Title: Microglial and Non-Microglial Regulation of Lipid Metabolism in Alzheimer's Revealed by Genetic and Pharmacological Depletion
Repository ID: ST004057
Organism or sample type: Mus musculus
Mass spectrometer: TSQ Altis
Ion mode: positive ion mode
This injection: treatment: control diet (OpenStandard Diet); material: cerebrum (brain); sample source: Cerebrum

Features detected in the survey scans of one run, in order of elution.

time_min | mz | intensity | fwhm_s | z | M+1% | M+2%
6.55 | 914.0 | 5.7e5 | 6 | - | - | -
6.55 | 998.1 | 2.8e5 | 8 | - | - | -
6.56 | 707.7 | 4.2e5 | 5 | - | - | -
6.56 | 899.0 | 4.1e5 | 11 | - | - | -
6.56 | 874.6 | 3.4e5 | 13 | - | - | -
6.56 | 937.8 | 2.9e5 | 26 | - | - | -
6.56 | 993.8 | 2.8e5 | 11 | - | - | -
6.57 | 876.4 | 3.6e5 | 172 | - | - | -
6.57 | 880.8 | 3.3e5 | 17 | - | - | -
6.57 | 858.2 | 3.3e5 | 10 | - | - | -
6.57 | 728.1 | 3.2e5 | 7 | - | - | -
6.57 | 922.2 | 2.9e5 | 18 | - | - | -
6.59 | 866.2 | 2.9e5 | 41 | - | - | -
6.59 | 946.9 | 2.7e5 | 7 | - | - | -
6.60 | 751.3 | 7.3e5 | 10 | - | - | -
6.60 | 892.7 | 3.6e5 | 14 | - | - | -
6.60 | 867.4 | 3.3e5 | 9 | - | - | -
6.60 | 961.8 | 2.8e5 | 31 | - | - | -
6.61 | 690.6 | 4.2e5 | 71 | - | - | -
6.61 | 968.7 | 2.9e5 | 16 | - | - | -
6.61 | 949.8 | 2.7e5 | 7 | - | - | -
6.63 | 716.5 | 4.9e5 | 519 | - | - | -
6.64 | 746.6 | 1.6e6 | 186 | - | - | -
6.64 | 869.6 | 3.4e5 | 17 | - | - | -
6.64 | 980.0 | 3.2e5 | 21 | - | - | -
6.64 | 972.8 | 3.0e5 | 15 | - | - | -
6.65 | 689.9 | 3.4e5 | 10 | - | - | -
6.65 | 954.8 | 3.2e5 | 167 | - | - | -
6.65 | 930.7 | 3.2e5 | 29 | - | - | -
6.65 | 956.3 | 2.8e5 | 22 | - | - | -
6.67 | 826.9 | 3.8e5 | 7 | - | - | -
6.67 | 902.6 | 3.4e5 | 39 | - | - | -
6.67 | 919.4 | 2.9e5 | 26 | - | - | -
6.67 | 978.4 | 2.8e5 | 10 | 1 | 90 | -
6.67 | 659.4 | 2.7e5 | 160 | - | - | -
6.68 | 865.1 | 2.8e5 | 7 | - | - | -
6.68 | 929.3 | 2.8e5 | 22 | - | - | -
6.69 | 689.3 | 3.9e5 | 223 | - | - | -
6.69 | 719.2 | 3.3e5 | 30 | - | - | -
6.69 | 989.0 | 2.9e5 | 32 | - | - | -
6.71 | 688.2 | 4.1e5 | 154 | - | - | -
6.71 | 924.2 | 3.1e5 | 8 | 1 | 74 | -
6.71 | 677.6 | 2.8e5 | 9 | 1 | 45 | -
6.72 | 829.8 | 5.1e5 | 6 | - | - | -
6.72 | 895.0 | 3.2e5 | 16 | - | - | -
6.73 | 745.2 | 4.1e5 | 16 | - | - | -
6.73 | 893.1 | 2.9e5 | 25 | - | - | -
6.75 | 875.6 | 3.5e5 | 360 | - | - | -
6.75 | 882.1 | 3.4e5 | 8 | - | - | -
6.75 | 945.2 | 2.7e5 | 150 | - | - | -
6.75 | 964.2 | 2.7e5 | 17 | - | - | -
6.76 | 868.8 | 3.2e5 | 7 | - | - | -
6.76 | 970.5 | 3.2e5 | 42 | - | - | -
6.76 | 624.5 | 2.9e5 | 18 | - | - | -
6.76 | 990.5 | 2.8e5 | 11 | - | - | -
6.79 | 903.1 | 3.0e5 | 16 | 1 | 88 | -
6.79 | 974.1 | 2.7e5 | 6 | - | - | -
6.80 | 867.2 | 3.2e5 | 139 | - | - | -
6.80 | 951.9 | 3.0e5 | 4 | - | - | -
6.81 | 729.5 | 4.4e5 | 190 | - | - | -
6.81 | 720.3 | 3.4e5 | 9 | - | - | -
6.81 | 884.9 | 3.2e5 | 23 | - | - | -
6.81 | 922.6 | 3.0e5 | 15 | - | - | -
6.81 | 927.0 | 2.7e5 | 16 | - | - | -
6.83 | 748.8 | 9.8e5 | 10 | - | - | -
6.83 | 913.4 | 4.2e5 | 4 | - | - | -
6.83 | 878.3 | 3.7e5 | 12 | - | - | -
6.83 | 933.5 | 3.3e5 | 346 | - | - | -
6.83 | 887.4 | 2.9e5 | 10 | - | - | -
6.83 | 982.0 | 2.8e5 | 12 | - | - | -
6.83 | 639.3 | 2.8e5 | 175 | - | - | -
6.84 | 745.5 | 5.5e5 | 181 | - | - | -
6.84 | 705.5 | 4.7e5 | 189 | - | - | -
6.84 | 712.5 | 4.2e5 | 35 | - | - | -
6.84 | 965.9 | 3.1e5 | 16 | 1 | 84 | -
6.85 | 895.6 | 3.9e5 | 159 | - | - | -
6.85 | 946.5 | 3.3e5 | 168 | - | - | -
6.85 | 962.3 | 3.1e5 | 14 | - | - | -
6.85 | 972.5 | 2.9e5 | 227 | - | - | -
6.85 | 661.5 | 2.7e5 | 191 | - | - | -
6.87 | 826.3 | 4.9e5 | 6 | - | - | -
6.87 | 905.6 | 3.3e5 | 26 | - | - | -
6.87 | 884.2 | 3.1e5 | 29 | - | - | -
6.87 | 953.4 | 3.0e5 | 173 | - | - | -
6.87 | 918.1 | 3.0e5 | 6 | - | - | -
6.87 | 930.3 | 3.0e5 | 158 | - | - | -
6.87 | 689.8 | 2.9e5 | 135 | - | - | -
6.87 | 715.1 | 2.7e5 | 135 | - | - | -
6.88 | 651.2 | 3.7e5 | 11 | - | - | -
6.89 | 718.8 | 3.6e5 | 147 | - | - | -
6.89 | 891.6 | 3.1e5 | 170 | - | - | -
6.89 | 896.1 | 3.0e5 | 5 | - | - | -
6.89 | 996.0 | 3.0e5 | 143 | - | - | -
6.91 | 721.0 | 3.6e5 | 144 | - | - | -
6.91 | 939.7 | 3.0e5 | 18 | - | - | -
6.91 | 657.4 | 2.8e5 | 141 | - | - | -
6.92 | 710.9 | 1.1e6 | 5 | - | - | -
6.92 | 827.6 | 5.3e5 | 187 | - | - | -
6.92 | 725.9 | 4.5e5 | 7 | - | - | -
6.92 | 880.3 | 2.8e5 | 159 | - | - | -
6.93 | 973.7 | 3.1e5 | 161 | - | - | -
6.95 | 687.6 | 4.3e5 | 168 | - | - | -
6.95 | 897.4 | 4.0e5 | 131 | - | - | -
6.95 | 964.5 | 2.8e5 | 140 | - | - | -
6.95 | 920.2 | 2.7e5 | 142 | - | - | -
6.96 | 730.6 | 9.8e5 | 172 | - | - | -
6.96 | 703.5 | 3.1e5 | 150 | - | - | -
6.96 | 968.1 | 2.8e5 | 152 | - | - | -
6.97 | 691.3 | 4.6e5 | 186 | - | - | -
6.97 | 728.3 | 3.7e5 | 133 | - | - | -
6.97 | 719.4 | 3.5e5 | 178 | - | - | -
6.97 | 677.2 | 3.2e5 | 412 | 1 | 68 | -
6.97 | 603.5 | 3.0e5 | 149 | - | - | -
6.99 | 864.2 | 4.5e5 | 8 | 1 | 68 | -
6.99 | 874.9 | 2.9e5 | 147 | - | - | -
6.99 | 938.3 | 2.8e5 | 130 | - | - | -
6.99 | 940.2 | 2.8e5 | 147 | - | - | -
7.00 | 825.1 | 3.7e5 | 134 | - | - | -
7.00 | 969.2 | 3.0e5 | 133 | - | - | -
7.00 | 827.3 | 2.7e5 | 126 | - | - | -
9.02 | 687.2 | 3.3e5 | 136 | - | - | -
9.02 | 713.5 | 3.2e5 | 181 | - | - | -
9.02 | 716.9 | 3.1e5 | 131 | - | - | -
9.02 | 979.5 | 2.8e5 | 163 | - | - | -
9.04 | 969.7 | 3.3e5 | 149 | - | - | -
9.04 | 647.5 | 3.3e5 | 153 | - | - | -
9.04 | 627.4 | 3.1e5 | 241 | - | - | -
9.04 | 615.3 | 2.9e5 | 188 | - | - | -
9.07 | 936.5 | 3.3e5 | 181 | - | - | -
9.07 | 977.2 | 2.9e5 | 129 | - | - | -
9.09 | 972.1 | 2.7e5 | 16 | - | - | -
9.11 | 532.2 | 3.5e5 | 8 | - | - | -
9.11 | 929.9 | 3.0e5 | 142 | - | - | -
9.13 | 667.4 | 3.5e5 | 196 | - | - | -
9.13 | 721.2 | 2.9e5 | 18 | - | - | -
9.15 | 990.8 | 2.8e5 | 156 | 1 | 99 | -
9.15 | 922.4 | 2.8e5 | 136 | - | - | -
9.17 | 355.2 | 4.2e5 | 60 | - | - | -
9.17 | 896.1 | 3.9e5 | 20 | - | - | -
9.17 | 890.5 | 3.4e5 | 134 | - | - | -
9.17 | 988.5 | 3.2e5 | 329 | - | - | -
9.17 | 367.1 | 3.0e5 | 60 | - | - | -
9.17 | 940.7 | 2.9e5 | 173 | - | - | -
9.20 | 956.6 | 3.1e5 | 165 | - | - | -
9.20 | 987.7 | 2.9e5 | 148 | - | - | -
9.20 | 960.6 | 2.9e5 | 155 | - | - | -
9.20 | 507.2 | 2.7e5 | 33 | - | - | -
9.22 | 746.6 | 1.5e6 | 20 | - | - | -
9.22 | 924.8 | 3.3e5 | 141 | - | - | -
9.24 | 830.4 | 7.2e5 | 9 | - | - | -
9.24 | 579.3 | 5.0e5 | 39 | - | - | -
9.24 | 935.6 | 3.0e5 | 13 | - | - | -
9.24 | 546.4 | 2.7e5 | 22 | - | - | -
9.26 | 669.6 | 4.4e5 | 10 | - | - | -
9.26 | 970.1 | 3.4e5 | 155 | - | - | -
9.26 | 704.8 | 3.1e5 | 13 | - | - | -
9.26 | 951.3 | 2.8e5 | 163 | - | - | -
9.28 | 575.2 | 3.3e5 | 187 | - | - | -
9.28 | 932.5 | 3.3e5 | 164 | - | - | -
9.28 | 911.5 | 3.2e5 | 12 | - | - | -
9.28 | 917.4 | 3.2e5 | 14 | - | - | -
9.28 | 966.4 | 3.0e5 | 163 | - | - | -
9.28 | 985.5 | 2.9e5 | 342 | - | - | -
9.28 | 593.4 | 2.8e5 | 48 | - | - | -
9.31 | 897.6 | 4.7e5 | 370 | - | - | -
9.31 | 901.0 | 3.2e5 | 9 | - | - | -
9.31 | 690.6 | 3.1e5 | 14 | - | - | -
9.33 | 892.4 | 3.8e5 | 174 | - | - | -
9.33 | 994.6 | 3.2e5 | 183 | - | - | -
9.33 | 874.1 | 2.8e5 | 20 | - | - | -
9.33 | 955.4 | 2.7e5 | 172 | - | - | -
9.35 | 943.7 | 3.2e5 | 182 | - | - | -
9.35 | 928.5 | 3.1e5 | 171 | - | - | -
9.35 | 942.8 | 3.1e5 | 181 | - | - | -
9.37 | 980.8 | 2.9e5 | 169 | - | - | -
9.37 | 922.6 | 2.8e5 | 9 | - | - | -
9.37 | 973.6 | 2.7e5 | 18 | - | - | -
9.39 | 744.8 | 3.8e5 | 21 | - | - | -
9.39 | 929.6 | 3.1e5 | 30 | - | - | -
9.39 | 944.7 | 3.1e5 | 155 | 1 | 88 | -
9.39 | 950.6 | 2.8e5 | 174 | - | - | -
9.41 | 397.2 | 7.6e5 | 60 | - | - | -
9.41 | 572.5 | 4.4e5 | 224 | - | - | -
9.41 | 872.7 | 3.6e5 | 31 | - | - | -
9.41 | 687.2 | 3.4e5 | 12 | - | - | -
9.44 | 491.3 | 4.5e5 | 60 | - | - | -
9.44 | 896.8 | 3.9e5 | 30 | - | - | -
9.44 | 730.8 | 3.7e5 | 9 | - | - | -
9.44 | 651.2 | 3.4e5 | 22 | - | - | -
9.44 | 903.5 | 3.2e5 | 40 | - | - | -
9.46 | 964.5 | 2.7e5 | 35 | - | - | -
9.48 | 369.1 | 4.0e5 | 60 | - | - | -
9.48 | 744.2 | 3.0e5 | 16 | - | - | -
9.48 | 619.0 | 2.9e5 | 18 | - | - | -
9.48 | 437.2 | 2.8e5 | 60 | - | - | -
9.48 | 992.6 | 2.8e5 | 314 | - | - | -
9.50 | 942.3 | 3.3e5 | 12 | - | - | -
9.50 | 949.7 | 3.1e5 | 29 | - | - | -
9.50 | 990.6 | 2.9e5 | 193 | - | - | -
9.52 | 600.2 | 3.2e5 | 190 | - | - | -
